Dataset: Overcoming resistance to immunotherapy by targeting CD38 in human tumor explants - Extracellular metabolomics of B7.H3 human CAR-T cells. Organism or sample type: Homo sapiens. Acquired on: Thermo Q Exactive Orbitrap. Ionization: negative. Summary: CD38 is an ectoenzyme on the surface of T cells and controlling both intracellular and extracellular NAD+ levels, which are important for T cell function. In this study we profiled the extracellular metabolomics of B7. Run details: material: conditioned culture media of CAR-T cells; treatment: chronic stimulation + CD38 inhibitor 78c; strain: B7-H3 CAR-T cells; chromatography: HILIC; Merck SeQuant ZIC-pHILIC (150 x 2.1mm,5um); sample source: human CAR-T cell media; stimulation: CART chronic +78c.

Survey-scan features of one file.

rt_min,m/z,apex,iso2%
10.59,439.029,1.6e5,-
10.61,392.035,1.6e6,-
10.61,163.024,1.2e6,-
10.61,358.975,1.0e6,-
10.61,456.952,3.8e5,-
10.61,310.978,2.5e5,-
10.61,378.949,1.7e5,-
10.61,248.978,1.7e5,-
10.63,330.952,1.1e6,-
10.63,366.974,6.7e5,-
10.63,424.041,4.3e5,-
10.63,374.959,4.3e5,-
10.63,242.030,3.7e5,-
10.63,397.042,3.0e5,-
10.63,384.984,2.2e5,-
10.63,119.976,1.8e5,-
10.65,425.037,1.5e6,-
10.65,207.014,1.5e6,-
10.65,406.031,6.2e5,-
10.65,379.032,3.8e5,-
10.65,223.024,2.1e5,-
10.65,285.025,1.6e5,-
10.65,348.963,1.6e5,-
10.67,314.992,7.0e5,-
10.67,194.935,3.7e5,-
10.67,410.919,3.5e5,-
10.67,302.051,1.9e5,-
10.67,304.991,1.9e5,-
10.67,423.022,1.4e5,-
10.69,245.971,1.5e6,-
10.69,394.959,1.3e6,-
10.69,103.003,6.2e5,-
10.69,312.977,4.6e5,-
10.69,295.985,4.3e5,-
10.69,200.943,3.8e5,-
10.69,229.011,3.5e5,-
10.69,393.963,3.5e5,-
10.69,371.025,2.5e5,-
10.69,139.938,1.7e5,-
10.69,313.996,1.7e5,-
10.69,210.007,1.6e5,-
10.71,135.030,1.4e6,-
10.71,137.940,7.0e5,-
10.71,136.962,4.4e5,-
10.71,117.036,2.8e5,-
10.71,245.006,2.8e5,-
10.71,122.966,2.5e5,-
10.71,216.916,1.9e5,-
10.71,175.984,1.6e5,-
10.71,274.140,1.5e5,-
10.72,488.876,1.0e6,-
10.72,496.862,7.2e5,-
10.72,586.854,5.1e5,-
10.72,175.946,4.7e5,-
10.72,232.902,4.7e5,-
10.72,474.812,4.6e5,-
10.72,732.723,3.2e5,-
10.72,684.833,3.0e5,-
10.72,554.779,2.8e5,-
10.72,358.887,2.7e5,-
10.72,374.846,2.7e5,-
10.72,518.818,2.2e5,-
10.72,260.088,1.9e5,-
10.72,495.866,1.9e5,-
10.72,572.789,1.8e5,-
10.72,634.746,1.7e5,-
10.72,636.797,1.6e5,-
10.74,394.846,1.0e6,-
10.74,510.859,9.2e5,-
10.74,140.976,7.8e5,-
10.74,397.889,6.2e5,-
10.74,316.868,5.8e5,-
10.74,343.102,4.2e5,-
10.74,652.757,4.0e5,-
10.74,608.836,4.0e5,-
10.74,618.786,3.4e5,-
10.74,308.057,2.8e5,-
10.74,315.879,2.7e5,-
10.74,256.909,2.5e5,-
10.74,706.814,2.5e5,-
10.74,256.917,2.4e5,-
10.74,237.902,2.3e5,-
10.74,300.909,2.3e5,-
10.74,806.756,1.9e5,-
10.74,454.812,1.8e5,-
10.74,238.899,1.7e5,-
10.74,201.935,1.6e5,-
10.74,139.980,1.6e5,-
10.74,316.909,1.5e5,-
10.74,179.019,1.5e5,-
10.76,245.125,1.6e6,-
10.76,198.917,1.4e6,-
10.76,118.951,8.3e5,-
10.76,255.912,5.2e5,-
10.76,296.869,4.8e5,-
10.76,330.879,4.8e5,-
10.76,428.856,4.6e5,-
10.76,132.946,4.1e5,-
10.76,538.818,3.9e5,-
10.76,432.856,3.3e5,-
10.76,136.949,2.9e5,-
10.76,782.811,2.3e5,-
10.76,296.894,2.2e5,-
10.76,156.936,2.2e5,-
10.76,298.857,2.2e5,-
10.76,716.764,1.9e5,-
10.76,228.027,1.9e5,-
10.76,708.779,1.9e5,-
10.76,199.170,1.8e5,-
10.76,441.079,1.5e5,-
10.78,172.025,1.1e6,-
10.78,86.025,5.5e5,-
10.78,436.827,4.3e5,-
10.78,202.932,2.6e5,-
10.78,356.999,2.2e5,-
10.78,518.844,1.7e5,-
10.78,134.925,1.5e5,-
10.80,259.022,7.4e5,-
10.80,632.782,4.1e5,-
10.80,142.014,3.7e5,-
10.80,96.996,2.6e5,-
10.80,126.019,2.1e5,-
10.80,226.035,2.1e5,-
10.80,526.831,1.8e5,-
10.80,170.009,1.8e5,-
10.82,377.016,7.5e5,-
10.82,274.980,5.1e5,-
10.82,311.037,4.5e5,-
10.82,175.024,2.9e5,-
10.82,96.944,2.4e5,-
10.82,380.943,2.2e5,-
10.82,730.760,1.9e5,-
10.82,180.951,1.9e5,-
10.84,135.945,1.6e6,-
10.84,282.966,1.5e6,-
10.84,395.027,7.6e5,-
10.84,534.803,6.9e5,-
10.84,281.970,3.6e5,-
10.84,170.046,2.7e5,-
10.84,457.856,1.8e5,-
10.84,261.024,1.7e5,-
10.84,168.990,1.6e5,-
10.84,205.035,1.5e5,-
10.86,196.894,1.6e6,-
10.86,238.976,9.1e5,-
10.86,319.011,8.9e5,-
10.86,333.026,7.2e5,-
10.86,351.037,7.0e5,-
10.86,279.072,5.3e5,-
10.86,333.059,4.5e5,-
10.86,360.875,3.3e5,-
10.86,349.021,3.1e5,-
10.86,429.024,2.9e5,-
10.86,323.061,2.7e5,-
10.86,221.060,2.7e5,-
10.86,189.004,2.4e5,-
10.86,363.000,2.2e5,-
10.86,396.903,2.1e5,-
10.86,197.894,2.1e5,-
10.86,237.980,2.0e5,-
10.86,376.020,1.8e5,-
10.86,560.801,1.7e5,-
10.86,394.030,1.6e5,-
10.86,226.002,1.6e5,-
10.86,728.796,1.5e5,-
10.88,275.021,8.9e5,-
10.88,461.044,8.8e5,-
10.88,206.030,4.7e5,-
10.88,291.083,4.5e5,-
10.88,216.051,3.7e5,-
10.88,236.041,3.6e5,-
10.88,630.819,3.5e5,-
10.88,230.990,3.2e5,-
10.88,274.025,2.1e5,-
10.88,159.029,2.1e5,-
10.88,350.041,1.8e5,-
10.88,318.015,1.8e5,-
10.90,363.068,1.1e6,-
10.90,364.056,7.3e5,-
10.90,458.852,5.6e5,-
10.90,434.864,5.4e5,-
10.90,243.062,4.8e5,-
10.90,532.841,4.5e5,-
10.90,320.067,2.8e5,-
10.90,162.049,2.5e5,-
10.90,254.936,1.8e5,-
10.92,321.063,1.3e6,-
10.92,277.032,1.3e6,13
10.92,273.072,1.1e6,-
10.92,316.954,5.8e5,-
10.92,443.034,5.6e5,-
10.92,200.986,5.6e5,-
10.92,397.079,4.1e5,-
10.92,141.019,3.9e5,-
10.92,170.993,3.3e5,-
10.92,438.853,1.7e5,-
10.92,315.957,1.6e5,-
10.94,285.018,7.9e5,-
10.94,299.014,5.9e5,-
10.94,379.068,5.5e5,-
10.94,278.051,3.9e5,-
10.94,360.944,3.8e5,-
10.94,454.838,3.6e5,-
10.94,337.088,3.6e5,-
10.94,201.037,3.3e5,-
10.94,356.861,3.2e5,-
10.94,362.995,2.9e5,-
10.94,179.047,2.6e5,-
10.94,205.052,2.5e5,-
10.94,352.890,2.4e5,-
10.94,272.947,2.3e5,-
10.94,392.857,2.1e5,-
10.94,230.996,1.6e5,-
10.96,140.983,1.5e6,-
10.96,259.056,5.1e5,-
10.96,316.937,4.8e5,-
10.96,336.886,4.4e5,-
10.96,236.987,4.1e5,-
10.96,378.886,3.9e5,-
10.96,142.998,3.7e5,-
10.96,280.909,3.4e5,-
10.96,170.997,2.8e5,-
10.96,179.065,2.4e5,-
10.96,284.022,2.2e5,-
10.96,298.926,2.1e5,-
10.96,213.051,1.6e5,-
10.96,387.010,1.5e5,-
10.96,407.083,1.4e5,-
10.96,276.895,1.4e5,-
10.98,193.035,3.3e5,-
10.98,469.203,3.1e5,-
10.98,461.058,2.4e5,-
10.98,314.965,2.2e5,-
10.98,117.036,2.0e5,-
10.98,374.959,1.9e5,-
10.98,366.974,1.7e5,-
10.98,124.988,1.7e5,-
10.98,274.872,1.5e5,-
11.00,261.007,1.2e6,-
11.00,289.032,7.3e5,-
11.00,185.009,4.1e5,-
11.00,283.029,3.2e5,-
11.00,332.890,2.0e5,-
11.02,252.924,1.1e6,-
11.02,312.891,4.8e5,-
11.02,186.004,3.6e5,-
11.02,149.009,3.1e5,-
11.02,257.030,2.4e5,-
11.02,335.073,2.0e5,-
11.02,361.007,1.9e5,-
11.02,390.981,1.9e5,-
11.02,313.003,1.8e5,-
11.02,372.970,1.8e5,-
11.02,213.040,1.4e5,-
11.04,395.063,1.1e6,-
11.04,319.030,9.3e5,-
11.04,234.913,9.0e5,-
11.04,245.030,7.9e5,-
11.04,362.084,7.4e5,-
11.04,629.089,4.1e5,-
11.04,330.901,3.1e5,-
11.04,394.067,3.0e5,-
11.04,305.062,2.7e5,-
11.04,201.004,2.4e5,-
11.04,260.909,2.4e5,-
11.04,114.019,2.1e5,-
11.04,238.910,1.6e5,-
11.06,531.110,8.6e5,-
11.06,146.993,3.5e5,-
11.06,651.071,3.0e5,-
11.06,135.022,2.5e5,-
11.06,468.931,1.8e5,-
11.07,75.009,1.4e6,-
11.07,131.082,1.1e6,-
11.07,553.092,2.7e5,-
11.07,247.045,2.2e5,-
11.07,294.993,1.5e5,-
11.07,671.322,1.5e5,-
11.09,455.115,4.8e5,-
11.09,217.035,4.3e5,-
11.09,439.130,2.5e5,-
11.11,346.947,8.0e5,-
11.11,267.107,4.4e5,-
11.11,88.988,4.0e5,-
11.11,304.991,1.8e5,-
11.11,406.914,1.6e5,-
11.13,328.937,1.5e6,-
11.13,135.034,9.4e5,-
11.13,392.015,3.6e5,-
11.13,406.031,2.7e5,-
11.13,207.004,1.8e5,-
11.13,426.913,1.5e5,-
11.13,215.114,1.4e5,-
11.15,272.040,1.5e6,-
11.15,393.011,1.5e6,-
11.15,407.027,1.1e6,-
11.15,543.178,6.8e5,-
11.15,135.038,2.0e5,-
11.15,217.119,1.6e5,-
11.15,72.993,1.6e5,-
11.17,379.032,8.1e5,-
11.17,307.047,6.8e5,-
11.17,326.973,6.3e5,-
11.17,641.157,4.5e5,-
11.17,663.138,3.2e5,-
11.17,238.007,2.9e5,-
11.17,117.036,2.2e5,-
11.17,378.036,2.2e5,-
11.17,183.029,2.0e5,-
11.17,352.040,1.6e5,-
11.17,144.066,1.5e5,-
11.19,469.063,4.6e5,-
11.19,565.161,2.0e5,-
11.19,405.128,1.4e5,-
11.21,415.036,1.5e6,-
11.21,228.996,1.2e6,-
11.21,456.992,6.7e5,-
11.21,152.986,4.0e5,-
11.21,161.026,2.5e5,-
11.21,123.902,2.4e5,-
11.21,306.051,2.0e5,-
11.21,105.757,1.8e5,-
11.21,217.976,1.6e5,-
11.23,105.019,1.5e6,-
11.23,351.037,1.3e6,-
11.23,135.024,9.3e5,-
11.23,135.025,8.5e5,-
11.23,437.018,7.1e5,-
11.23,157.011,6.6e5,-
11.23,145.098,3.8e5,-
11.23,348.955,3.7e5,-
11.23,350.041,3.4e5,-
11.23,395.027,3.0e5,-
11.23,459.000,3.0e5,-
11.23,135.072,2.5e5,-
11.23,446.931,1.9e5,-
11.23,389.957,1.9e5,-
11.25,137.034,1.4e6,-
11.25,135.035,1.0e6,-
11.25,390.954,8.6e5,-
11.25,96.977,7.2e5,-
11.25,279.052,6.0e5,-
11.25,306.939,3.4e5,-
11.25,135.047,2.3e5,-
11.25,134.989,2.3e5,-
11.27,239.003,1.1e6,-
11.27,309.991,6.9e5,-
11.27,117.019,6.4e5,-
11.27,156.030,6.3e5,-
11.27,289.115,3.8e5,-
11.27,273.025,3.2e5,-
11.27,135.044,3.0e5,-
11.27,96.985,2.0e5,-
11.27,82.030,2.0e5,-
11.27,278.920,1.5e5,-
11.29,338.072,7.7e5,-
11.29,135.023,4.0e5,-
11.29,220.976,2.9e5,-
11.29,392.028,1.6e5,-
11.29,312.019,1.5e5,-
11.29,254.988,1.4e5,-
11.31,321.046,2.3e5,-
11.33,387.969,6.1e5,-
11.33,466.942,5.4e5,-
11.33,178.051,5.2e5,-
11.33,242.961,2.8e5,-
11.33,231.109,2.4e5,-
11.33,176.020,1.7e5,-
11.33,221.030,1.7e5,-
11.33,313.019,1.7e5,-
11.33,206.988,1.6e5,-
11.34,201.135,3.4e5,-
11.42,184.985,2.9e5,-
11.42,179.019,1.5e5,-
11.44,316.980,4.0e5,-
11.44,247.045,2.2e5,-
11.44,194.996,1.6e5,-
11.44,432.091,1.5e5,-
11.46,428.084,1.2e6,10
11.46,194.905,7.6e5,-
11.46,201.051,5.5e5,11
11.46,293.051,2.7e5,-
11.46,341.072,2.4e5,-
11.46,338.887,1.7e5,-
11.48,205.035,1.5e6,-
11.48,234.913,3.5e5,-
11.48,272.883,2.5e5,-
11.50,204.999,5.6e5,-
11.50,275.040,2.7e5,-
11.50,312.891,1.5e5,-
11.52,260.041,1.1e6,-
11.52,158.944,1.8e5,-
11.52,257.924,1.5e5,-
11.54,275.088,3.5e5,-
11.56,368.059,1.2e6,7
11.56,219.562,9.3e5,-
11.56,379.050,1.9e5,-
11.56,454.088,1.7e5,-
11.56,224.915,1.5e5,-
11.58,129.019,6.6e5,-
